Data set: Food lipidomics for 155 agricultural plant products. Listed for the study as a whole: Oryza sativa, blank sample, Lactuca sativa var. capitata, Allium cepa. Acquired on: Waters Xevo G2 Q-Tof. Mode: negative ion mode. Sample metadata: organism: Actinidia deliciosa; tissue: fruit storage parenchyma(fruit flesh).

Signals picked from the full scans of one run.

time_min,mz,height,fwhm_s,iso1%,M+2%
11.79,111.007,3.2e2,2,-,-
11.79,133.010,1.8e2,2,-,-
11.80,695.470,2.8e2,2,-,-
11.80,106.041,2.4e2,2,-,-
11.81,219.847,3.6e2,10,-,-
11.81,160.894,3.5e2,2,-,-
11.82,671.464,3.2e2,2,-,-
11.83,119.946,1.6e2,3,-,-
11.83,300.203,1.9e2,1,-,-
11.84,693.449,1.2e2,2,-,-
11.84,672.480,9.7e1,2,-,-
11.86,320.714,3.8e2,1,-,-
11.86,121.036,2.1e2,2,-,-
11.86,158.896,1.5e2,2,-,-
11.86,430.629,1.2e2,2,-,-
11.86,111.006,2.7e2,2,-,-
11.86,324.712,1.5e2,1,-,-
11.87,123.058,3.0e2,2,-,-
11.87,318.725,2.2e2,2,-,-
11.87,101.935,1.3e2,2,-,-
11.88,221.844,1.1e2,2,-,-
11.89,199.802,1.5e2,1,-,-
11.90,171.071,1.2e2,1,-,-
11.90,127.053,1.4e2,2,-,-
11.91,286.753,1.3e2,3,-,-
11.91,134.892,1.1e2,2,-,-
11.91,106.042,2.8e2,4,-,-
11.92,197.805,2.8e2,1,-,-
11.92,123.053,2.3e2,3,-,-
11.92,695.466,2.1e2,1,-,-
11.92,672.477,1.9e2,2,-,-
11.92,169.879,1.4e2,2,-,-
11.93,182.839,3.0e2,2,-,-
11.93,107.023,1.0e2,2,-,-
11.93,319.231,1.4e2,4,-,-
11.93,181.936,1.4e2,2,-,-
11.93,693.432,1.3e2,3,-,-
11.94,669.451,1.7e2,2,-,-
11.94,146.878,1.6e2,2,-,-
11.94,133.015,1.4e2,2,-,-
